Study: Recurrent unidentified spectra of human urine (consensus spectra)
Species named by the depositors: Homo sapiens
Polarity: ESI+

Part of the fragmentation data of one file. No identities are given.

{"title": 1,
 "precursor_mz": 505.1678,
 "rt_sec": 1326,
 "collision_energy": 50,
 "mzs": [56.9644, 154.9318, 172.9423, 190.9530, 226.9530, 251.1791, 325.1471, 343.1576, 351.0938, 361.1684, 362.1724, 369.1041, 379.1791, 441.1255],
 "intensities": [17, 18, 66, 24, 26, 15, 29, 60, 12, 100, 14, 12, 22, 26]}

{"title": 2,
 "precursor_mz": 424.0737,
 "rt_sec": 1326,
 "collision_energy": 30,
 "mzs": [149.0590, 303.0900, 319.0848, 321.1006, 322.1040, 337.0955, 339.1112, 344.1167, 344.1853, 383.0469, 384.0504, 401.0576, 402.0608, 424.0737],
 "intensities": [8, 27, 11, 100, 11, 6, 21, 11, 5, 58, 7, 73, 8, 9]}

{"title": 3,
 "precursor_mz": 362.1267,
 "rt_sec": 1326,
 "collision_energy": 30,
 "mzs": [97.0642, 127.0748, 151.0748, 189.0050, 229.1218, 231.0318, 232.0349, 247.1326, 275.0573, 277.0731, 278.0761, 321.0625, 327.0895, 339.0735],
 "intensities": [5, 9, 46, 6, 10, 100, 7, 21, 8, 48, 5, 7, 11, 5]}

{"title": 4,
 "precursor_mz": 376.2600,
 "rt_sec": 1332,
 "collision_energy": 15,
 "mzs": [376.2598],
 "intensities": [100]}

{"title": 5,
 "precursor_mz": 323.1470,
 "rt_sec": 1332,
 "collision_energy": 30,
 "mzs": [75.0260, 84.9596, 93.0364, 186.8566, 202.0385, 228.9981, 251.1250, 258.8412, 259.8420, 276.8518, 277.0174, 277.0960, 277.8523, 323.1462],
 "intensities": [6, 8, 10, 7, 7, 7, 33, 12, 9, 14, 10, 7, 13, 100]}

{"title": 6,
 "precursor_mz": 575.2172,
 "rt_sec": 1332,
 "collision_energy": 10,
 "mzs": [58.9383, 123.9824, 126.8387, 142.0905, 186.7748, 297.3173, 303.1724, 385.4577, 403.3983, 464.7863, 530.3500, 531.2278, 571.5692, 575.2170],
 "intensities": [3, 3, 4, 4, 4, 3, 4, 3, 4, 4, 4, 15, 3, 100]}

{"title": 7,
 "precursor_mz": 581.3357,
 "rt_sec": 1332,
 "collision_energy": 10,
 "mzs": [72.0910, 178.2256, 196.0722, 254.0386, 282.2682, 297.7693, 311.8365, 339.1489, 397.4571, 486.9717, 532.6503, 551.1705, 561.6251, 581.3352],
 "intensities": [3, 6, 3, 3, 3, 3, 3, 3, 3, 3, 3, 3, 3, 100]}

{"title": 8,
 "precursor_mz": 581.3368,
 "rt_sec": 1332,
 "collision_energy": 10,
 "mzs": [70.9896, 85.0260, 89.9221, 163.8191, 166.8096, 228.1515, 270.1927, 295.7492, 297.7713, 313.9036, 382.4280, 484.5713, 581.3359],
 "intensities": [2, 2, 2, 2, 2, 1, 1, 2, 2, 2, 2, 2, 100]}

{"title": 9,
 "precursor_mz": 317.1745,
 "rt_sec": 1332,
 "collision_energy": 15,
 "mzs": [155.0695, 179.0693, 189.1628, 191.1782, 203.1781, 247.1311, 252.8952, 261.1485, 270.9059, 271.2040, 289.1896, 295.0886, 299.2000, 317.1728],
 "intensities": [6, 4, 5, 3, 5, 3, 9, 3, 4, 6, 6, 3, 18, 100]}

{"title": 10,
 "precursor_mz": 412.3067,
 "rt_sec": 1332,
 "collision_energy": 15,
 "mzs": [81.9960, 192.1158, 222.8674, 234.0051, 251.7597, 254.1054, 274.0051, 301.8935, 332.0712, 339.8086, 367.0821, 383.9179, 388.9270, 412.3068],
 "intensities": [2, 2, 2, 2, 2, 2, 2, 2, 2, 2, 2, 2, 2, 100]}

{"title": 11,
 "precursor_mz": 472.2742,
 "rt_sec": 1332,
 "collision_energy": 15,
 "mzs": [80.9478, 178.2263, 244.7866, 413.1994, 413.2364, 421.6708, 429.1926, 431.2088, 431.2466, 449.1228, 449.2192, 449.2569, 467.2671, 472.2732],
 "intensities": [5, 7, 5, 7, 26, 5, 12, 91, 77, 6, 46, 73, 100, 37]}

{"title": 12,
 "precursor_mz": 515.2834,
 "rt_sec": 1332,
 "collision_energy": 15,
 "mzs": [62.9386, 72.9636, 106.9336, 111.0724, 133.1473, 140.1112, 227.1927, 277.0077, 311.8001, 339.2510, 382.2204, 420.4588, 515.2849],
 "intensities": [3, 3, 5, 3, 4, 7, 6, 4, 6, 100, 3, 5, 98]}
